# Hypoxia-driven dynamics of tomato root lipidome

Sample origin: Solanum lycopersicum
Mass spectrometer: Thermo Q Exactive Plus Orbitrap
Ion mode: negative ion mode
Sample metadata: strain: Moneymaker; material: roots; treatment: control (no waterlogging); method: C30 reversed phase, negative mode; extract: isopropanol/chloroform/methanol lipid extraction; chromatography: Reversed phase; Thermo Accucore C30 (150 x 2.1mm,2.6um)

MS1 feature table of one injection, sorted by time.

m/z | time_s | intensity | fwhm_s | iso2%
483.273 | 150 | 1.5e5 | 35 | -
337.205 | 150 | 1.4e5 | 11 | -
116.924 | 150 | 6.2e4 | 6 | -
115.878 | 151 | 6.7e4 | 4 | -
144.917 | 152 | 1.1e5 | 12 | -
115.915 | 152 | 9.6e4 | 10 | -
194.929 | 153 | 9.4e4 | 256 | -
340.203 | 153 | 8.2e4 | 41 | -
112.981 | 153 | 6.9e4 | 17 | -
115.961 | 153 | 7.1e4 | 4 | -
113.024 | 153 | 5.5e4 | 5 | -
206.972 | 154 | 7.5e4 | 132 | -
100.924 | 155 | 3.5e5 | 3 | -
433.236 | 155 | 6.0e4 | 40 | -
117.918 | 156 | 4.2e5 | 13 | -
115.879 | 156 | 9.2e4 | 18 | -
299.095 | 156 | 8.2e4 | 20 | -
344.093 | 157 | 2.3e5 | 21 | -
121.028 | 157 | 1.5e5 | 243 | -
341.857 | 157 | 1.3e5 | 204 | -
148.918 | 157 | 1.4e5 | 151 | -
585.304 | 157 | 1.3e5 | 11 | -
196.921 | 157 | 1.2e5 | 281 | -
144.917 | 157 | 1.1e5 | 13 | -
113.023 | 157 | 1.0e5 | 5 | -
144.978 | 157 | 9.6e4 | 11 | -
100.924 | 158 | 4.2e5 | 10 | -
193.931 | 160 | 6.8e4 | 14 | -
567.350 | 160 | 6.5e4 | 18 | -
115.915 | 163 | 1.1e5 | 10 | -
112.980 | 163 | 8.5e4 | 15 | -
566.346 | 163 | 2.1e5 | 30 | -
241.913 | 163 | 1.3e5 | 81 | -
115.959 | 165 | 9.6e4 | 5 | -
171.946 | 166 | 9.8e4 | 50 | -
226.978 | 167 | 1.7e5 | 50 | -
187.926 | 167 | 1.5e5 | 128 | -
134.921 | 167 | 1.7e5 | 178 | -
144.916 | 167 | 1.2e5 | 13 | -
112.980 | 167 | 7.2e4 | 18 | -
134.926 | 167 | 7.2e4 | 86 | -
112.946 | 167 | 6.4e4 | 5 | -
131.914 | 169 | 4.3e5 | 29 | -
144.865 | 169 | 9.9e4 | 6 | -
144.916 | 170 | 1.3e5 | 14 | -
381.232 | 170 | 9.2e4 | 10 | -
114.988 | 170 | 6.0e4 | 35 | -
101.932 | 170 | 4.1e5 | 56 | -
114.933 | 170 | 3.9e5 | 3 | -
101.923 | 170 | 1.7e5 | 189 | -
478.294 | 170 | 1.6e5 | 17 | -
117.924 | 170 | 1.6e5 | 100 | -
112.945 | 170 | 7.7e4 | 9 | -
116.924 | 170 | 6.3e4 | 18 | -
113.024 | 172 | 6.3e4 | 3 | -
193.931 | 173 | 5.6e4 | 16 | -
114.933 | 174 | 3.4e5 | 6 | -
115.960 | 174 | 1.0e5 | 7 | -
144.979 | 174 | 9.2e4 | 5 | -
113.023 | 174 | 8.7e4 | 5 | -
144.930 | 176 | 7.0e4 | 44 | -
497.288 | 177 | 8.6e4 | 13 | -
163.921 | 177 | 6.9e4 | 105 | -
115.915 | 178 | 1.1e5 | 18 | -
572.384 | 178 | 9.9e4 | 29 | -
112.945 | 178 | 6.5e4 | 14 | -
144.865 | 179 | 9.3e4 | 6 | -
145.926 | 179 | 2.2e5 | 271 | -
144.927 | 179 | 9.8e4 | 24 | -
444.125 | 179 | 8.6e4 | 17 | -
112.980 | 179 | 7.6e4 | 17 | -
115.959 | 180 | 7.8e4 | 10 | -
147.920 | 181 | 1.4e5 | 28 | -
115.915 | 181 | 1.2e5 | 31 | -
115.916 | 181 | 9.3e4 | 16 | -
235.926 | 181 | 1.4e5 | 324 | -
116.924 | 181 | 7.2e4 | 11 | -
144.916 | 182 | 1.1e5 | 9 | -
112.980 | 182 | 5.8e4 | 12 | -
425.258 | 182 | 8.3e4 | 9 | -
130.928 | 184 | 2.7e5 | 48 | -
257.212 | 184 | 6.6e4 | 27 | -
473.282 | 184 | 5.9e4 | 6 | -
131.914 | 184 | 4.6e5 | 12 | -
114.933 | 184 | 4.2e5 | 15 | -
484.331 | 184 | 2.1e5 | 15 | -
200.851 | 184 | 1.9e5 | 109 | -
201.858 | 184 | 1.6e5 | 23 | -
115.879 | 184 | 1.1e5 | 12 | -
417.876 | 188 | 2.8e5 | 107 | -
301.904 | 188 | 1.3e5 | 114 | -
144.979 | 188 | 9.3e4 | 13 | -
821.417 | 188 | 8.4e4 | 16 | -
113.023 | 188 | 7.3e4 | 6 | -
580.362 | 191 | 8.5e4 | 10 | -
524.299 | 191 | 7.0e4 | 13 | -
555.349 | 192 | 3.2e5 | 15 | 13
630.377 | 192 | 5.7e4 | 11 | -
228.853 | 192 | 5.6e4 | 111 | -
144.917 | 192 | 1.0e5 | 14 | -
115.879 | 192 | 8.4e4 | 7 | -
144.866 | 192 | 8.2e4 | 7 | -
119.931 | 192 | 5.9e4 | 75 | -
213.918 | 193 | 1.8e5 | 104 | -
371.886 | 193 | 9.8e4 | 36 | -
144.917 | 193 | 9.2e4 | 11 | -
128.927 | 193 | 6.4e4 | 16 | -
258.908 | 193 | 6.0e4 | 24 | -
718.430 | 194 | 1.2e5 | 11 | -
409.236 | 196 | 5.8e4 | 47 | -
128.927 | 197 | 7.0e4 | 6 | -
131.914 | 198 | 3.8e5 | 11 | -
114.933 | 198 | 3.1e5 | 6 | -
146.922 | 200 | 1.6e5 | 4 | -
144.916 | 200 | 9.6e4 | 8 | -
116.924 | 200 | 5.8e4 | 14 | -
115.915 | 202 | 8.4e4 | 9 | -
100.924 | 203 | 4.1e5 | 6 | -
293.870 | 203 | 9.8e4 | 93 | -
115.879 | 203 | 8.4e4 | 7 | -
115.915 | 204 | 8.4e4 | 4 | -
114.933 | 206 | 3.3e5 | 13 | -
101.940 | 206 | 2.6e5 | 39 | -
130.928 | 206 | 2.1e5 | 6 | -
115.879 | 206 | 9.6e4 | 7 | -
115.915 | 206 | 9.5e4 | 6 | -
144.866 | 206 | 9.1e4 | 10 | -
115.880 | 211 | 7.1e4 | 6 | -
100.924 | 213 | 3.7e5 | 4 | -
144.916 | 213 | 1.1e5 | 41 | -
115.915 | 213 | 9.5e4 | 12 | -
112.980 | 213 | 5.5e4 | 16 | -
135.894 | 214 | 5.6e4 | 60 | -
115.878 | 215 | 6.3e4 | 2 | -
144.865 | 215 | 6.1e4 | 2 | -
134.893 | 216 | 4.0e5 | 9 | -
100.924 | 216 | 3.8e5 | 3 | -
114.933 | 216 | 3.2e5 | 5 | -
115.960 | 216 | 9.0e4 | 15 | -
144.979 | 216 | 8.7e4 | 13 | -
113.023 | 216 | 8.0e4 | 12 | -
289.846 | 216 | 5.9e4 | 93 | -
116.924 | 216 | 5.6e4 | 19 | -
144.917 | 218 | 9.2e4 | 33 | -
115.961 | 218 | 7.3e4 | 7 | -
128.927 | 218 | 6.3e4 | 49 | -
130.928 | 219 | 2.1e5 | 9 | -
835.433 | 219 | 6.1e4 | 13 | -
100.924 | 219 | 4.0e5 | 5 | -
117.918 | 219 | 4.0e5 | 46 | -
101.932 | 219 | 3.3e5 | 20 | -
193.931 | 219 | 6.4e4 | 6 | -
115.879 | 222 | 9.3e4 | 7 | -
116.924 | 222 | 6.2e4 | 28 | -
112.945 | 222 | 5.6e4 | 9 | -
664.420 | 223 | 9.5e4 | 12 | -
144.866 | 223 | 9.1e4 | 16 | -
115.915 | 223 | 8.9e4 | 16 | -
131.914 | 224 | 3.7e5 | 23 | -
114.933 | 224 | 3.6e5 | 13 | -
130.928 | 224 | 2.3e5 | 5 | -
244.848 | 224 | 1.1e5 | 93 | -
115.878 | 224 | 8.1e4 | 4 | -
194.035 | 224 | 6.3e4 | 273 | -
112.980 | 224 | 5.8e4 | 7 | -
144.867 | 226 | 7.1e4 | 2 | -
377.142 | 227 | 6.1e4 | 17 | -
100.924 | 228 | 3.3e5 | 2 | -
131.914 | 230 | 3.5e5 | 3 | -
422.140 | 230 | 2.0e5 | 22 | -
317.233 | 230 | 5.8e4 | 19 | -
272.231 | 231 | 1.6e5 | 16 | -
112.980 | 231 | 5.8e4 | 21 | -
134.894 | 231 | 3.3e5 | 2 | -
100.924 | 233 | 3.9e5 | 7 | -
130.928 | 233 | 2.2e5 | 12 | -
146.922 | 233 | 1.8e5 | 3 | -
131.914 | 233 | 3.6e5 | 3 | -
115.915 | 233 | 8.3e4 | 10 | -
193.931 | 234 | 5.4e4 | 20 | -
114.933 | 237 | 3.2e5 | 10 | -
144.865 | 237 | 8.6e4 | 6 | -
115.878 | 237 | 8.4e4 | 7 | -
151.988 | 238 | 5.9e4 | 116 | -
130.928 | 239 | 1.9e5 | 3 | -
100.924 | 241 | 3.3e5 | 4 | -
144.917 | 241 | 9.9e4 | 7 | -
115.880 | 241 | 5.6e4 | 2 | -
130.928 | 242 | 2.1e5 | 4 | -
144.979 | 242 | 8.2e4 | 6 | -
117.918 | 243 | 4.0e5 | 12 | -
148.918 | 243 | 1.3e5 | 190 | -
115.915 | 243 | 8.9e4 | 15 | -
148.938 | 243 | 7.6e4 | 76 | -
112.981 | 243 | 5.6e4 | 20 | -
101.932 | 245 | 3.3e5 | 23 | -
114.933 | 245 | 3.2e5 | 13 | -
373.127 | 245 | 5.4e4 | 9 | -
372.124 | 247 | 2.2e5 | 22 | -
112.980 | 247 | 5.6e4 | 12 | -
